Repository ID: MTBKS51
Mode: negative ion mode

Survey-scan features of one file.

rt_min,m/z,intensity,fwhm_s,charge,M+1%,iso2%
17.15,201.859,3.5e1,15,-,-,-
17.15,485.278,3.4e1,7,-,-,-
17.15,114.935,1.3e1,10,-,-,-
17.16,236.820,2.2e1,6,-,-,-
17.17,125.927,1.5e1,9,-,-,-
17.17,627.441,9.2e0,4,-,-,-
17.18,971.564,3.2e1,6,-,-,-
17.18,184.864,1.7e1,5,-,-,-
17.18,911.559,1.6e1,3,-,-,-
17.18,160.846,1.0e1,8,-,-,-
17.18,457.322,6.7e0,8,-,-,-
17.19,184.868,1.6e1,5,-,-,-
17.19,714.179,1.6e1,4,-,-,-
17.19,523.349,1.1e1,4,-,-,-
17.20,936.580,2.4e1,3,-,-,-
17.20,637.138,1.6e1,3,-,-,-
17.21,527.449,3.3e1,9,-,-,-
17.21,698.523,1.2e1,4,-,-,-
17.21,925.466,8.1e0,4,-,-,-
17.21,817.561,7.9e0,6,-,-,-
17.21,139.945,7.1e0,4,-,-,-
17.22,135.897,4.1e1,36,-,-,-
17.22,870.484,2.1e1,7,-,-,-
17.22,760.604,1.8e1,3,-,-,-
17.22,681.496,1.5e1,4,-,-,-
17.22,876.454,1.4e1,5,-,-,-
17.22,915.679,1.3e1,6,-,-,-
17.22,528.430,6.1e0,4,-,-,-
17.23,466.344,3.8e1,4,-,-,-
17.23,125.933,1.4e1,4,-,-,-
17.23,585.400,1.3e1,5,-,-,-
17.23,182.991,1.3e1,5,-,-,-
17.23,699.499,3.0e1,4,-,-,-
17.23,437.343,2.9e1,14,-,-,-
17.23,325.188,2.4e1,4,-,-,-
17.23,645.527,1.4e1,3,-,-,-
17.23,692.513,1.2e1,5,-,-,-
17.23,763.365,1.1e1,4,-,-,-
17.23,685.520,1.0e1,5,-,-,-
17.23,887.420,1.0e1,4,-,-,-
17.23,977.529,6.1e0,5,-,-,-
17.24,691.524,2.9e1,2,-,-,-
17.24,700.501,2.7e1,9,-,-,-
17.24,667.502,1.0e1,4,-,-,-
17.24,145.925,9.0e0,6,-,-,-
17.25,869.504,3.5e1,4,-,-,-
17.25,473.282,1.6e1,4,-,-,-
17.26,218.826,3.8e1,16,-,-,-
17.26,118.901,2.7e1,7,-,-,-
17.26,875.457,2.3e1,5,-,-,-
17.26,713.193,2.2e1,5,-,-,-
17.27,925.218,2.7e1,4,-,-,-
17.27,263.163,2.3e1,7,-,-,-
17.27,808.610,1.2e1,6,-,-,-
17.28,763.567,2.7e1,9,-,-,-
17.28,719.466,1.3e1,5,-,-,-
17.29,699.491,3.9e1,4,-,-,-
17.29,671.531,3.0e1,8,-,-,-
17.29,830.445,1.3e1,6,-,-,-
17.29,160.921,1.0e1,4,-,-,-
17.29,573.331,8.0e0,6,-,-,-
17.29,683.512,3.2e1,10,-,-,-
17.29,237.817,9.6e0,5,-,-,-
17.30,220.819,2.2e1,7,-,-,-
17.30,795.586,1.9e1,3,-,-,-
17.30,711.561,1.1e1,4,-,-,-
17.31,691.535,3.0e1,20,-,-,-
17.31,983.600,2.1e1,3,-,-,-
17.31,197.811,1.6e1,5,-,-,-
17.33,473.272,1.9e1,4,-,-,-
17.33,682.535,1.6e1,4,-,-,-
17.33,935.580,1.4e1,6,-,-,-
17.33,219.824,1.1e1,5,-,-,-
17.34,599.381,1.3e1,2,-,-,-
17.34,339.206,1.3e1,3,-,-,-
17.34,118.927,1.2e1,8,-,-,-
17.34,178.849,6.1e0,6,-,-,-
17.35,759.620,2.8e1,12,-,-,-
17.35,182.987,1.7e1,7,-,-,-
17.35,763.376,1.4e1,3,-,-,-
17.35,150.892,1.3e1,5,-,-,-
17.35,843.440,1.1e1,5,-,-,-
17.35,753.537,1.0e1,6,-,-,-
17.36,466.340,3.3e1,9,-,-,-
17.36,485.290,3.0e1,8,-,-,-
17.36,926.236,2.2e1,3,-,-,-
17.36,178.843,8.1e0,5,-,-,-
17.37,220.832,1.8e1,5,-,-,-
17.37,120.900,1.2e1,13,-,-,-
17.37,573.440,1.1e1,2,-,-,-
17.37,264.168,9.3e0,3,-,-,-
17.37,1179.811,8.1e0,4,-,-,-
17.38,763.570,3.5e1,6,-,-,-
17.38,218.825,3.5e1,13,-,-,-
17.38,764.587,1.5e1,8,-,-,-
17.38,197.858,9.0e0,5,-,-,-
17.39,767.488,3.7e1,6,-,-,-
17.39,692.545,1.8e1,6,-,-,-
17.39,132.926,8.9e0,3,-,-,-
17.39,1003.268,8.1e0,5,-,-,-
17.39,971.550,8.1e0,4,-,-,-
17.40,698.513,3.3e1,8,-,-,-
17.40,222.838,1.8e1,7,-,-,-
17.40,235.822,1.6e1,4,-,-,-
17.40,875.493,1.4e1,4,-,-,-
17.40,480.345,1.1e1,6,-,-,-
17.41,947.191,5.2e0,4,-,-,-
17.42,784.488,3.6e1,2,-,-,-
17.42,681.529,3.6e1,6,-,-,-
17.42,701.480,7.1e0,5,-,-,-
17.43,102.932,1.4e1,3,-,-,-
17.43,688.409,1.3e1,4,-,-,-
17.44,679.414,3.8e1,3,-,-,-
17.44,685.400,3.8e1,4,-,-,-
17.44,683.506,3.1e1,16,-,-,-
17.44,687.391,2.4e1,5,-,-,-
17.44,339.203,1.2e1,3,-,-,-
17.45,168.991,1.0e1,5,-,-,-
17.46,184.864,2.4e1,7,-,-,-
17.47,931.640,1.0e1,3,-,-,-
17.48,681.400,4.0e1,3,-,-,-
17.48,265.148,6.1e0,5,-,-,-
17.48,790.236,6.1e0,5,-,-,-
17.50,915.636,2.7e1,6,-,-,-
17.50,713.194,2.1e1,3,-,-,-
17.50,160.848,1.1e1,7,-,-,-
17.50,699.492,3.3e1,5,1,52,-
17.50,759.615,2.9e1,4,-,-,-
17.52,201.855,2.6e1,6,-,-,-
17.52,132.910,2.3e1,5,-,-,-
17.52,765.612,1.2e1,5,-,-,-
17.52,1340.039,5.1e0,3,-,-,-
17.53,926.222,1.9e1,9,-,-,-
17.53,1029.588,1.8e1,5,-,-,-
17.53,473.279,1.4e1,5,-,-,-
17.53,918.668,1.2e1,6,-,-,-
17.53,693.525,8.1e0,3,-,-,-
17.55,263.166,2.7e1,14,-,-,-
17.55,118.901,2.2e1,15,-,-,-
17.55,349.255,1.2e1,7,-,-,-
17.56,137.892,1.2e1,9,-,-,-
17.57,118.898,1.4e1,7,-,-,-
17.57,926.233,1.2e1,6,-,-,-
17.57,888.641,1.2e1,7,-,-,-
17.59,885.673,3.0e1,4,-,-,-
17.59,639.488,1.0e1,4,-,-,-
17.59,141.934,5.1e0,4,-,-,-
17.60,225.795,2.9e1,4,-,-,-
17.60,198.839,1.8e1,3,-,-,-
17.60,213.819,1.0e1,4,-,-,-
17.61,325.179,2.5e1,8,-,-,-
17.61,685.514,3.5e1,4,1,46,-
17.61,763.572,2.9e1,10,-,-,-
17.61,925.228,2.3e1,9,-,-,-
17.61,713.173,1.6e1,4,-,-,-
17.61,982.598,1.5e1,3,-,-,-
17.61,919.705,9.1e0,4,-,-,-
17.62,212.836,3.7e1,6,-,-,-
17.63,765.558,1.8e1,6,-,-,-
17.63,311.158,7.1e0,3,-,-,-
17.63,958.561,6.1e0,5,-,-,-
17.65,222.842,1.5e1,5,-,-,-
17.65,238.842,8.1e0,4,-,-,-
17.66,201.857,1.4e1,3,-,-,-
17.67,485.290,3.4e1,5,-,-,-
17.67,135.895,2.7e1,7,-,-,-
17.67,407.257,1.7e1,4,-,-,-
17.67,139.944,1.0e1,3,-,-,-
17.67,776.540,1.9e1,3,-,-,-
17.68,481.341,3.2e1,4,-,-,-
17.68,125.929,2.1e1,9,-,-,-
17.68,160.912,1.4e1,5,-,-,-
17.68,886.693,1.1e1,6,-,-,-
17.68,657.493,5.1e0,4,-,-,-
17.69,795.586,2.1e1,5,-,-,-
17.69,102.934,1.4e1,4,-,-,-
17.69,710.611,6.1e0,5,-,-,-
17.70,481.334,3.2e1,8,-,-,-
17.70,700.508,2.4e1,2,-,-,-
17.70,798.580,1.6e1,4,-,-,-
17.70,787.447,1.5e1,4,-,-,-
17.70,225.790,1.0e1,4,-,-,-
17.70,796.615,9.1e0,5,-,-,-
17.70,749.425,8.2e0,4,-,-,-
17.70,152.040,5.1e0,3,-,-,-
17.71,713.185,2.3e1,5,-,-,-
17.72,735.453,2.0e1,5,-,-,-
17.72,407.269,1.5e1,5,-,-,-
17.72,766.548,1.4e1,2,-,-,-
17.72,118.903,2.5e1,6,-,-,-
17.72,572.430,1.9e1,4,-,-,-
17.72,368.980,1.1e1,3,-,-,-
17.73,764.556,1.8e1,8,-,-,-
17.73,700.490,1.7e1,3,-,-,-
17.73,118.933,9.6e0,7,-,-,-
17.73,469.359,6.1e0,5,-,-,-
17.74,723.566,1.5e1,3,-,-,-
17.74,741.518,8.7e0,2,-,-,-
17.75,915.675,2.5e1,4,-,-,-
17.76,925.218,1.9e1,5,1,89,-
17.76,670.493,1.2e1,5,-,-,-
17.76,137.894,1.0e1,7,-,-,-
17.78,113.924,3.5e1,4,-,-,-
17.78,485.285,3.4e1,4,-,-,-
17.78,684.522,1.6e1,5,-,-,-
17.78,871.674,1.3e1,3,-,-,-
17.78,639.480,1.2e1,4,-,-,-
17.78,789.218,1.0e1,5,-,-,-
17.78,695.547,2.6e1,3,-,-,-
17.87,200.808,3.4e1,3,-,-,-
17.89,622.569,1.5e1,5,-,-,-
17.89,179.842,3.4e1,4,-,-,-
17.89,157.866,3.1e1,5,-,-,-
17.89,124.891,1.7e1,6,-,-,-
17.90,157.863,3.6e1,6,-,-,-
17.90,289.798,3.6e1,4,-,-,-
17.90,129.870,3.0e1,4,-,-,-
17.91,172.872,3.9e1,4,-,-,-
17.92,138.874,3.1e1,5,-,-,-
17.92,644.615,2.8e1,6,-,-,-
17.92,378.786,2.5e1,4,-,-,-
17.92,596.639,2.1e1,7,-,-,-
17.92,130.887,1.8e1,7,-,-,-
17.93,656.693,3.2e1,4,-,-,-
17.93,459.751,2.9e1,3,-,-,-
17.93,410.764,2.0e1,4,-,-,-
17.94,420.793,3.8e1,5,-,-,-
17.94,673.616,2.5e1,3,-,-,-
17.94,465.788,1.9e1,4,-,-,-
17.94,804.584,1.8e1,3,-,-,-
17.94,730.568,1.7e1,3,-,-,-
17.94,763.542,1.7e1,5,-,-,-
17.94,132.870,1.4e1,5,-,-,-
17.94,134.873,3.6e1,4,-,-,-
17.94,103.922,3.4e1,4,-,-,-
17.94,128.883,3.3e1,3,-,-,-
17.94,531.695,2.9e1,7,-,-,-
17.94,335.792,1.6e1,4,-,-,-
17.95,537.710,3.7e1,6,-,-,-
17.95,515.681,3.1e1,5,-,-,-
17.95,443.763,2.8e1,5,-,-,-
17.95,733.568,1.5e1,4,-,-,-
17.96,376.789,2.4e1,4,-,-,-
17.96,482.696,2.0e1,3,-,-,-
17.96,157.928,1.5e1,4,-,-,-
17.97,714.613,2.8e1,3,-,-,-
17.97,186.879,2.2e1,8,-,-,-
17.97,724.587,2.0e1,4,-,-,-
17.97,625.645,2.0e1,3,-,-,-
17.97,755.589,1.8e1,4,-,-,-
17.98,638.644,3.4e1,6,1,51,-
17.98,101.942,1.7e1,6,-,-,-
17.99,683.634,3.5e1,4,-,-,-
17.99,527.690,2.4e1,5,-,-,-
17.99,703.629,2.0e1,4,-,-,-
17.99,753.578,1.9e1,4,-,-,-
17.99,749.548,1.4e1,5,-,-,-
17.99,934.503,1.0e1,5,-,-,-
17.99,819.553,1.0e1,5,-,-,-
18.00,496.710,2.9e1,8,-,-,-
18.00,685.625,2.1e1,3,-,-,-
18.00,391.781,2.1e1,6,-,-,-
18.00,582.711,1.9e1,4,-,-,-
18.00,129.882,1.9e1,8,-,-,-
18.00,364.797,3.5e1,4,-,-,-
18.00,261.867,2.4e1,5,-,-,-
18.00,414.754,2.1e1,2,-,-,-
18.00,572.706,2.1e1,4,-,-,-
18.00,790.559,2.0e1,3,-,-,-
18.01,656.641,2.2e1,5,-,-,-
18.02,116.925,3.3e1,3,-,-,-
18.02,521.726,2.2e1,3,-,-,-
18.02,134.867,2.1e1,3,-,-,-
18.03,658.633,3.1e1,4,-,-,-
18.03,508.709,2.3e1,4,-,-,-
18.03,535.713,1.6e1,5,-,-,-
18.03,720.586,1.4e1,5,-,-,-
18.03,767.564,1.4e1,6,-,-,-
18.03,778.542,1.0e1,4,-,-,-
18.04,379.791,3.4e1,4,-,-,-
18.04,523.716,2.5e1,7,-,-,-
18.04,699.630,2.1e1,4,-,-,-
18.04,611.720,1.7e1,6,-,-,-
18.04,260.862,1.7e1,6,-,-,-
18.04,164.848,9.1e0,6,-,-,-
18.04,441.726,9.1e0,5,-,-,-
18.04,105.935,9.1e0,5,-,-,-
18.04,177.865,7.1e0,5,-,-,-
18.05,648.637,2.0e1,6,-,-,-
18.05,378.780,1.9e1,4,-,-,-
18.05,765.530,1.2e1,4,-,-,-
18.05,157.934,1.0e1,5,-,-,-
18.05,613.694,2.9e1,4,-,-,-
18.05,788.565,2.0e1,6,-,-,-
18.05,305.859,2.0e1,4,-,-,-
18.05,773.585,1.5e1,3,-,-,-
18.05,572.717,1.5e1,6,-,-,-
18.05,260.866,1.2e1,5,-,-,-
18.06,716.654,3.8e1,6,-,-,-
18.06,568.723,2.7e1,3,-,-,-
18.06,467.782,2.3e1,5,-,-,-
18.06,833.525,1.9e1,4,-,-,-
18.07,541.706,3.9e1,6,-,-,-
18.07,485.755,6.1e0,5,-,-,-
18.08,101.942,1.8e1,4,-,-,-
18.08,350.858,1.4e1,4,-,-,-
18.09,332.806,1.9e1,3,-,-,-
18.09,421.798,1.6e1,4,-,-,-
18.09,657.641,1.1e1,4,-,-,-
18.09,621.649,1.1e1,4,-,-,-
18.10,420.792,2.8e1,4,-,-,-
18.10,347.801,1.6e1,9,-,-,-
18.10,641.641,1.4e1,6,-,-,-
18.10,146.887,1.2e1,4,-,-,-
18.10,206.967,1.1e1,6,-,-,-
18.10,100.955,1.0e1,6,-,-,-
18.10,369.763,6.4e0,4,-,-,-
18.11,364.794,2.8e1,5,-,-,-
18.11,162.932,1.4e1,4,-,-,-
18.11,145.878,8.1e0,4,-,-,-
18.11,103.923,2.3e1,5,-,-,-
18.11,129.885,1.5e1,4,-,-,-
18.11,685.632,1.3e1,4,-,-,-
18.12,578.713,1.5e1,3,-,-,-
18.12,452.745,1.2e1,3,-,-,-
18.12,751.568,1.0e1,4,-,-,-
18.14,183.015,1.7e1,3,-,-,-
18.14,345.810,6.1e0,5,-,-,-
18.16,716.620,1.8e1,5,1,55,-
18.16,130.888,1.3e1,6,-,-,-
18.16,308.850,1.0e1,5,-,-,-
18.16,129.882,9.1e0,4,-,-,-
18.16,206.925,8.1e0,5,-,-,-
18.16,527.698,1.5e1,4,-,-,-
18.16,586.694,9.1e0,4,-,-,-
18.16,660.590,4.8e0,4,-,-,-
18.17,638.638,6.2e0,3,-,-,-
18.17,478.728,5.6e0,5,-,-,-
18.18,145.933,2.6e1,8,-,-,-
18.19,453.788,2.8e1,4,-,-,-
18.19,245.798,7.1e0,4,-,-,-
18.19,118.990,7.1e0,6,-,-,-
18.20,334.788,2.6e1,6,-,-,-
18.20,435.718,1.1e1,8,-,-,-
18.20,383.786,5.1e0,5,-,-,-
18.20,681.552,5.1e0,4,-,-,-
18.20,157.933,4.1e0,3,-,-,-
18.21,183.013,1.6e1,6,-,-,-
18.21,190.873,1.2e1,4,-,-,-
18.21,146.880,9.1e0,5,-,-,-
18.21,519.706,6.1e0,5,-,-,-
18.21,118.944,5.1e0,4,-,-,-
18.21,246.813,4.1e0,4,-,-,-
18.22,103.921,1.8e1,16,-,-,-
18.22,651.666,9.1e0,4,-,-,-
18.22,207.930,6.1e0,4,-,-,-
18.22,334.795,3.3e1,4,-,-,-
18.22,469.774,2.2e1,6,-,-,-
18.22,496.716,1.3e1,4,-,-,-
18.23,174.880,2.6e1,7,-,-,-
18.23,134.987,1.0e1,7,-,-,-
18.24,364.802,2.0e1,8,-,-,-
18.25,130.891,1.3e1,5,-,-,-
18.25,129.876,1.1e1,4,-,-,-
18.25,654.632,1.1e1,4,-,-,-
18.26,116.928,1.9e1,8,-,-,-
18.26,191.930,5.8e0,6,-,-,-
18.27,599.687,9.5e0,5,-,-,-
18.27,415.754,5.1e0,4,-,-,-
18.28,152.899,2.2e1,8,-,-,-
18.28,100.932,7.4e0,5,-,-,-
18.29,103.924,1.5e1,5,-,-,-
18.29,613.725,7.0e0,4,-,-,-
18.30,586.699,5.1e0,5,-,-,-
18.30,656.617,4.5e0,4,-,-,-
18.31,234.916,5.1e0,6,-,-,-
18.31,472.712,3.0e0,4,-,-,-
18.32,162.981,8.1e0,4,-,-,-
18.32,347.781,6.6e0,5,-,-,-
18.32,465.792,6.1e0,5,-,-,-
18.32,270.873,5.1e0,4,-,-,-
18.32,129.944,3.0e0,4,-,-,-
18.33,467.770,1.2e1,7,-,-,-
18.33,716.645,8.1e0,4,-,-,-
18.34,145.930,2.4e1,8,-,-,-
18.34,183.012,1.3e1,3,-,-,-
18.34,379.780,1.1e1,5,-,-,-
18.34,150.910,7.1e0,5,-,-,-
18.34,132.867,6.1e0,4,-,-,-
18.34,369.773,4.1e0,5,-,-,-
18.35,159.889,8.3e0,3,-,-,-
18.35,435.702,6.1e0,5,-,-,-
18.37,262.861,3.2e1,5,-,-,-
18.37,136.908,8.1e0,6,-,-,-
18.38,160.897,1.2e1,8,-,-,-
18.38,613.692,4.1e0,4,-,-,-
18.39,105.935,1.3e1,5,-,-,-
18.40,262.855,2.3e1,5,-,-,-
18.40,129.883,1.2e1,5,-,-,-
18.40,508.694,4.1e0,4,-,-,-
